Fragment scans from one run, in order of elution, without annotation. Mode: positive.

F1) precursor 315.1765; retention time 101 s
Main peaks [over 10%]: 105.0673 144.0016 145.0208 158.9656 178.9374 190.0434 197.9691 198.9943 205.8804 224.0400 235.1576 238.9879 240.9826 247.9181 248.9753 255.1205 255.9317 257.1877 257.9670 297.9974 312.9602 313.2081.

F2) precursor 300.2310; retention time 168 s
Main peaks [over 10%]: 133.0995 140.1544 161.0529 162.9746 173.0452 176.0479 182.9776 193.1651 221.2256 230.0168 239.2302 242.9801 249.0509 257.2469 264.0832 264.2384 275.2563 277.9406 283.0301 285.2240 292.1082 297.7990.

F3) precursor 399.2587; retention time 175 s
Main peaks [over 10%]: 109.1019 144.0666 161.1313 171.1239 215.8624 225.2038 229.1786 253.8292 270.7123 290.2169 308.2236 314.1171 317.0834 319.0177 322.9040 337.2320 339.1571 340.2470 341.2502 354.2231 357.1056 384.8413.

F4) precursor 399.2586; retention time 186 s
Main peaks [over 10%]: 224.1992 308.2231 340.2484 341.2525. Other peaks [up to 10%]: 248.2030 309.2264.

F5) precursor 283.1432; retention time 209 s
Main peaks [over 10%]: 119.0868 121.0647 134.9779 135.1259 141.1250 143.1584 151.1461 162.9792 195.1152 205.1315 206.9970 208.1669 217.9764 222.0145 224.9271 225.0107 237.1881 238.1841 240.1446 252.9079 265.1804 268.2140.

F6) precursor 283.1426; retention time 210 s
Main peaks [over 10%]: 121.1019 137.1366 141.0870 142.9488 146.9477 147.1238 159.0812 164.9843 165.8136 181.1897 187.0876 197.1860 207.1057 215.1793 235.1529 243.0863 245.0762 253.1518 258.0917 265.1754 266.2553 267.2109.

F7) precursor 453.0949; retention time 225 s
Main peaks [over 10%]: 147.1141 190.9068 259.1427 301.1093 339.0587 366.0826 369.2843 387.0783 392.9818 393.1553 451.2076.

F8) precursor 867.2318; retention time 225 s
Main peaks [over 10%]: 453.1661 454.1709 455.1672.

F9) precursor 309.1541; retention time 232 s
Main peaks [over 10%]: 135.1233 141.0525 141.0892 149.1268 151.1140 165.0915 167.0354 169.0270 170.9914 177.1219 179.9059 200.9906 201.1600 223.1096 229.1548 237.1051 248.9639 263.2015 274.9466 286.0958 307.0957 307.1899.

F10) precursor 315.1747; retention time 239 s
Main peaks [over 10%]: 117.9989 135.9807 176.0087 183.0320 186.9242 191.1131 213.1114 219.1855 240.9283 254.1532 258.1954 261.0943 273.1348 273.7798 275.8947 277.0297 295.1920 300.2121 300.8918 313.1696 313.2111 315.1732.

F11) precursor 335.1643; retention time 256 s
Main peaks [over 10%]: 123.0815 135.0000 158.9647 173.0753 174.0979 185.1038 243.1401 258.9248 264.1983 271.2105 276.1043 286.0603 289.2162 290.8838 293.1487 293.1930 313.1112 317.2174 318.2064 333.1062 333.2016 335.1643.

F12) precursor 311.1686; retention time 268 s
Main peaks [over 10%]: 115.0446 119.0879 125.0965 125.1365 129.0547 133.1019 139.1157 141.0543 152.0825 183.1699 229.1949 231.2093 239.1715 246.8810 249.2204 265.2138 293.1142 293.2068 295.2263 296.2264 309.1301 309.2945.

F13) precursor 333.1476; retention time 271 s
Main peaks [over 10%]: 95.0518 150.1375 204.8894 226.2245 231.1693 245.0704 253.9032 258.2759 282.1583 287.1954 304.1809 305.2041 315.1865 316.1817 317.2066 331.1009 331.1396 331.1884.

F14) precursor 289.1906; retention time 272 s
Main peaks [over 10%]: 95.0855 123.1151 137.1315 151.1471 207.2107 225.2216. Other peaks [up to 10%]: 124.1189 125.1323 141.1251 143.1419 148.1252 161.0487 171.1741 205.1916 208.2178 212.9928 215.0629 220.9328 226.2247 226.2485 253.2172 267.1431.

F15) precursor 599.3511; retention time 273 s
Main peaks [over 10%]: 311.2180 312.2229 452.3308. Other peaks [up to 10%]: 227.9010 232.9642 263.1648 295.2252 305.2024 310.2084 313.2316 403.7031 425.8106 427.3067 434.3087 443.8244 454.8263 480.8582 492.4175 558.4032 581.4065 596.2543.

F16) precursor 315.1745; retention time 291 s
Main peaks [over 10%]: 131.0807 133.0980 154.0844 212.0241 226.9588 230.8883 231.9752 232.9280 237.0372 248.9743 252.9527 258.2826 295.9594 297.0388 299.2668 313.1712 313.2171 313.3222.

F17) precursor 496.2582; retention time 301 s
Main peaks [over 10%]: 104.1073 184.0741 185.0691 389.6877 478.3247 494.3625. Other peaks [up to 10%]: 153.0929 167.0618 214.9171 224.9573 226.9497 240.0987 288.9212 293.9188 313.2057 313.2734 333.1528 415.8412 447.1388 448.1957 473.1693 479.3303.

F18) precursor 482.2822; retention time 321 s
Main peaks [over 10%]: 104.1099 125.0050 137.0971 141.0541 184.0733 242.1256 308.3287 313.2159 353.1950 358.1568 360.2351 393.3063 406.1817 408.1736 413.2716 421.2067 432.7788 449.7849 452.1982 457.8571 480.2308 480.3654.

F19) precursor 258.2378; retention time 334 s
Main peaks [over 10%]: 113.0603 133.1094 139.0124 147.9823 156.1441 171.1429 179.9599 181.0588 181.9651 189.1652 198.9425 211.1092 219.9498 225.0886 225.2200 233.1192 238.2581 239.1506 241.0494 256.0834 256.2204 256.2674.

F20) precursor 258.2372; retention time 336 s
Main peaks [over 10%]: 107.0891 109.1055 122.9863 124.8824 129.9914 131.1079 189.1570 195.9085 197.8548 201.1577 212.8912 216.0359 236.1034 238.2550 239.1497 251.1487 256.2643 256.2984.

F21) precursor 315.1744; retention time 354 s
Main peaks [over 10%]: 147.0178 232.9293 243.2076 248.0076 248.8922 251.1029 258.1926 273.0399 281.1828 293.0933 313.1661 313.2097.

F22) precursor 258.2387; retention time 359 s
Main peaks [over 10%]: 54.9734 101.0037 103.0703 110.1128 162.9255 162.9458 175.0756 202.1609 225.0227 239.2050 240.2712 256.2638 256.2992.

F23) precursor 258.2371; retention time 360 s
Main peaks [over 10%]: 97.0668 109.1004 123.1232 187.0418 193.1952 205.1604 220.2245 256.1791 256.3004. Other peaks [up to 10%]: 59.0832 95.0849 137.1277 146.1362 152.1365 194.1965 198.9202 208.9778 217.1344 239.1592 242.1136 250.0745 256.2583.

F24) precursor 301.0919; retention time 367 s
Main peaks [over 10%]: 123.0943 129.0694 134.9894 163.1516 169.9264 172.0943 197.1330 205.0431 227.0752 245.0826 247.0932 249.2879 258.2801 260.2817 279.0942 282.1246 287.2318 299.1169 299.1888 299.3097.

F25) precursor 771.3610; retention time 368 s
Main peaks [over 10%]: 177.1196 226.9506 313.2228 362.9248 371.1689 381.3134 389.1687 413.1906 447.1675 456.9376 466.9079 498.8946 504.7169 612.0948 659.4062 668.8070 669.7543 715.9834 754.6962 767.5463.

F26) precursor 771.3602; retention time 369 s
Main peaks [over 10%]: 90.9772 135.0937 199.0913 209.1302 226.9496 268.9580 300.9168 355.7696 362.9300 396.3356 432.1296 451.1244 465.2458 473.0956 482.7104 632.9000 634.8341 662.8613 672.0131 716.0857 728.1667 767.5299.

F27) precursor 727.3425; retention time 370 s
Main peaks [over 10%]: 125.0296 222.9261 288.1436 331.1795 355.2179 371.1655 397.2354 398.8991 417.8890 419.1749 467.2611 490.1986 492.7399 578.8276 594.0762 630.3390 641.3492 663.3480 687.9135 690.7716 724.5131.

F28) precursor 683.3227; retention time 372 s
Main peaks [over 10%]: 135.0080 194.9708 200.0950 216.9231 226.9495 246.0590 246.1027 265.9603 303.9589 339.1842 352.2870 378.9120 390.9260 414.8634 422.2288 461.8862 541.1103 585.3913 606.8040 617.3009 630.1390 681.4767.

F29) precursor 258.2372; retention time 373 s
Main peaks [over 10%]: 135.0127 137.0949 166.0677 173.0985 185.0979 185.9925 189.0858 194.0106 195.0570 198.9593 203.1073 203.1753 213.9436 217.0785 239.0974 239.1467 256.2632 256.3013.

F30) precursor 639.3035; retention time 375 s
Main peaks [over 10%]: 189.0888 226.9550 247.2189 251.1364 261.9192 312.1221 325.0767 338.1336 340.2044 350.9478 360.2435 372.2518 404.8481 414.1266 452.5039 473.2563 479.5679 506.8217 518.0710 555.1074 636.4529 637.6157.

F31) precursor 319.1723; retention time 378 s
Main peaks [over 10%]: 95.0869 109.1025 213.9061 224.9634 231.8510 235.2433 237.2488 257.9150 300.2063 311.0121 317.1206 317.2073.

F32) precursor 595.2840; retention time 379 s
Main peaks [over 10%]: 156.0720 227.1295 238.1138 276.1136 279.2609 298.1853 301.1490 320.8917 330.9044 335.2629 349.1825 397.7905 423.7271 460.8861 477.1777 509.2719 510.2635 534.0692 538.2580 575.4153 582.6310 593.2763.

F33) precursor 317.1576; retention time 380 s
Main peaks [over 10%]: 144.0004 165.1688 175.0126 261.1240 269.9250 279.0814 300.9445 301.2242 315.1034 315.1556 315.2242 315.2688. Other peaks [up to 10%]: 151.1479 199.1138 221.1321 224.9125 229.1195 239.1591 259.1660 265.1756 303.1353 314.1962.

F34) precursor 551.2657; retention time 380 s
Main peaks [over 10%]: 105.0743 127.0382 140.9172 148.0841 171.0645 178.1172 183.1025 186.0903 213.0714 225.0498 233.0220 245.0892 255.1989 266.0644 276.1203 349.1751 351.2384 456.4705 465.2498 500.7998 517.1785 534.1106.

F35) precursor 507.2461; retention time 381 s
Main peaks [over 10%]: 127.0468 142.0582 165.1739 171.0648 209.9888 232.1297 239.2360 244.1212 303.1234 313.2806 330.8212 331.2798 343.0143 381.1703 381.2014 392.8646 399.8657 421.2253 422.2216 447.1662 487.2651 488.3412.

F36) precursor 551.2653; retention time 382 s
Main peaks [over 10%]: 112.0468 156.0720 171.0653 184.9518 186.0851 187.1098 211.0630 259.9579 266.2137 271.1460 288.9185 298.2198 359.3070 418.8784 426.2105 462.9008 465.2441 479.2712 484.8774 513.1133 514.4395 548.3708.

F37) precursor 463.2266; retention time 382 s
Main peaks [over 10%]: 238.1261 250.9344 287.1649 331.0167 364.2887 377.1937 418.1374 419.4733 428.9005 460.3980 461.4017 463.2306. Other peaks [up to 10%]: 89.9777 184.1084 186.0903 282.9212 305.1747 378.1921 393.2000 394.2149 424.1738 444.1266.

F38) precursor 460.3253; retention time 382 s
Main peaks [over 10%]: 130.0868 156.0969 162.1113 177.1093 183.0998 188.0638 218.0767 223.0896 226.9587 239.1376 267.1758 315.1918 325.0513 327.9353 337.1752 361.0974 377.2445 379.1797 381.2092 398.7363 450.4780 458.7354.

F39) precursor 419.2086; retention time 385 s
Main peaks [over 10%]: 142.0606 171.0622 210.9473 216.9261 220.9338 235.1015 256.2172 278.7589 284.7317 293.1383 303.2343 333.1600 336.1782 345.0002 350.8918 379.1796 395.1202 416.2309.

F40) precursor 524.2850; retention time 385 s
Main peaks [over 10%]: 104.1065 104.1278 129.0506 184.0741 260.1184 286.9726 341.3041 411.1670 457.8832 462.1517 476.3000 506.3596 507.3675. Other peaks [up to 10%]: 124.9985 167.8879 181.0214 250.0461 258.1052 279.1046 298.9660 302.1367 407.0450.

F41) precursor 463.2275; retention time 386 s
Main peaks [over 10%]: 156.0823 329.9925 419.1815 460.3982 461.4032. Other peaks [up to 10%]: 155.0665 162.1137 171.0595 188.1100 205.9077 256.0227 258.9141 287.1511 292.9435 300.9097 315.1633 329.1471 365.3146 425.8556 438.8448 452.1095 454.1981.

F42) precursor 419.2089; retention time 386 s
Main peaks [over 10%]: 111.0357 120.1185 127.0336 155.0678 171.0282 189.0392 216.9230 223.0448 226.9465 293.1331 293.2058 303.9345 316.1533 324.9398 333.1670 335.2590 377.8355.

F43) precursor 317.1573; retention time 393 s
Main peaks [over 10%]: 97.1002 115.0391 145.1036 153.0955 153.1201 158.9671 161.1273 191.1494 226.9529 233.1225 237.2274 241.0312 245.1456 256.8806 283.0019 286.2856 295.0495 301.2176 315.1038 315.1441 315.1689 315.2257.

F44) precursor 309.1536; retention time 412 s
Main peaks [over 10%]: 149.0278 157.1256 181.9062 201.0762 205.1092 228.1357 237.0986 243.1088 245.8783 246.8811 247.0906 275.1656 276.8949 278.9918 286.1105 306.1457 307.1478 307.1877 307.2226 307.2819.

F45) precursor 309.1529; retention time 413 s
Main peaks [over 10%]: 90.9774 125.0944 140.9576 165.1230 179.1068 267.1928 270.9203 271.2316 274.2092 278.0520 283.0856 307.1330 307.1640 307.2180.

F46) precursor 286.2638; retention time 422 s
Main peaks [over 10%]: 131.8567 135.1148 155.1785 188.8373 200.8873 210.1968 222.0004 240.1423 243.1494 266.1363 267.2217 268.3021 269.2981 284.2354 284.3310. Other peaks [up to 10%]: 127.1102 248.2466 251.9257.

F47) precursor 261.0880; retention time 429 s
Main peaks [over 10%]: 133.0638 134.0551 155.9753 159.8441 175.1578 176.0339 178.0166 207.1180 231.1548 241.0005 246.1283 258.2810 259.0749 259.1149 259.2787.

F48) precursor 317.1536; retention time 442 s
Main peaks [over 10%]: 126.1409 131.0721 133.1055 173.1360 179.1794 202.8389 227.2401 231.1675 257.0984 257.1559 315.1079 315.1653 315.2265. Other peaks [up to 10%]: 153.1675 271.9803 315.0688.

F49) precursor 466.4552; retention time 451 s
Main peaks [over 10%]: 128.9532 129.9895 134.0874 141.9593 228.2112 245.7821 262.9191 264.9236 265.9612 287.0948 333.1573 361.0302 400.1932 400.8464 416.3173 427.2217 437.0097 455.3372 463.2692 463.7776 464.2838 464.3035.

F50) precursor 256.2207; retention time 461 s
Main peaks [over 10%]: 93.0718 96.9709 102.0931 103.0949 116.1112 125.1301 135.1195 142.1250 143.8813 160.1286 163.1471 171.1329 187.0622 196.1738 214.9760 239.1570 254.0848.

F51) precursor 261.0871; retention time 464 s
Main peaks [over 10%]: 112.9910 136.9303 148.0146 203.9715 206.0088 215.0495 219.1029 222.0604 222.1642 241.2669 245.0717 258.2774 259.2823.

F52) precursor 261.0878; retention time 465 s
Main peaks [over 10%]: 127.1128 130.0851 146.9559 181.9928 185.1124 192.9458 196.0655 219.1547 227.1576 247.1729 248.1188 258.2837 259.0757 259.1153 259.1864 259.2842.

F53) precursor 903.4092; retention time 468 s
Main peaks [over 10%]: 265.1570 270.0077 450.8512 474.2293 498.9059 515.2451 516.2346 575.2648 576.2654 593.2715 601.2852 661.2977 662.3022 663.3141 681.4794 711.3827 734.7088 790.5327 817.2613 829.3158 855.7900 885.5620.

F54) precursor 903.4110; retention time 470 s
Main peaks [over 10%]: 226.9518 473.2282 487.2509 515.2465 575.2677 576.2606 577.2601 660.2965 661.2997 662.3076 663.3002 767.8231 824.6793 871.5336. Other peaks [up to 10%]: 288.9152 331.9342 353.1253 414.8688 506.2448 642.9093 825.5540 895.8366.

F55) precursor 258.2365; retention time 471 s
Main peaks [over 10%]: 127.1462 133.0841 135.1125 149.1324 154.1316 169.0357 177.1679 183.1244 189.1246 205.0923 207.1810 215.1860 219.0009 220.2172 256.2606.

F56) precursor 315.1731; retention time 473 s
Main peaks [over 10%]: 87.0739 141.9472 146.1173 183.7958 185.0390 218.9482 227.1603 233.8741 240.7938 246.1037 267.2058 268.9230 272.0029 272.1375 275.8897 276.8326 278.2484 298.8947 313.2153 313.2698.

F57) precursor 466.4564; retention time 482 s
Main peaks [over 10%]: 164.0868 164.1046 210.1887 237.9889 242.2818 327.9475 382.1556 404.8294 419.9765 446.9766 463.2711 463.3073 463.7910 464.2997 464.9045.

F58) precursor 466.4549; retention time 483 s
Main peaks [over 10%]: 133.9829 175.0792 265.9844 296.9303 299.8558 374.1986 383.2108 400.9906 407.2236 462.9457 463.2969 463.7830 464.3040 464.3427.

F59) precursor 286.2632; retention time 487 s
Main peaks [over 10%]: 151.1497 163.1146 171.0085 177.9801 199.1711 220.9333 259.8984 268.2192 268.2970 284.1660 284.1895 284.2919 284.3442.

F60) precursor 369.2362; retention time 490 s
Main peaks [over 10%]: 119.0875 129.0543 131.0789 134.9995 162.9721 175.1503 223.2066 227.1246 243.0383 261.1381 312.2323 316.1939 324.3212 327.1156 328.1891 328.2360 329.2459 358.1665 367.1392 367.1905.

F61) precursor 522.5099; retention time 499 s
Main peaks [over 10%]: 132.9882 145.0608 158.9674 177.1125 182.0516 184.8875 220.9405 226.9456 227.1903 232.0971 270.3083 311.1989 320.8607 320.9712 333.1466 394.9040 441.3386 481.3052 485.7953 503.3165 520.5939 520.8164.

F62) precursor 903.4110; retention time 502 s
Main peaks [over 10%]: 226.9550 459.2144 487.2379 515.2472 516.2497 521.2441 531.2375 532.2427 548.2741 575.2642 576.2690 601.2803 660.2962 660.8983 661.3037 662.3071 663.2990 696.8717 787.3865 871.5248 872.5329 886.6235.

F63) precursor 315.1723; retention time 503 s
Main peaks [over 10%]: 127.1106 153.0887 155.0674 160.0459 209.1571 229.1688 230.8923 251.1532 275.8935 277.2140 284.1793 288.9429 293.8963 294.0601 295.1566 296.2689 313.1224 313.2051 315.1738.

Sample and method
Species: Cyanobacteria
MS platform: maXis
Preparation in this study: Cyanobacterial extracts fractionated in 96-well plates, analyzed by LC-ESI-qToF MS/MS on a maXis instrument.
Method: LC-ESI-qToF MS/MS, maXis
Data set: Cyanobacteria
MassIVE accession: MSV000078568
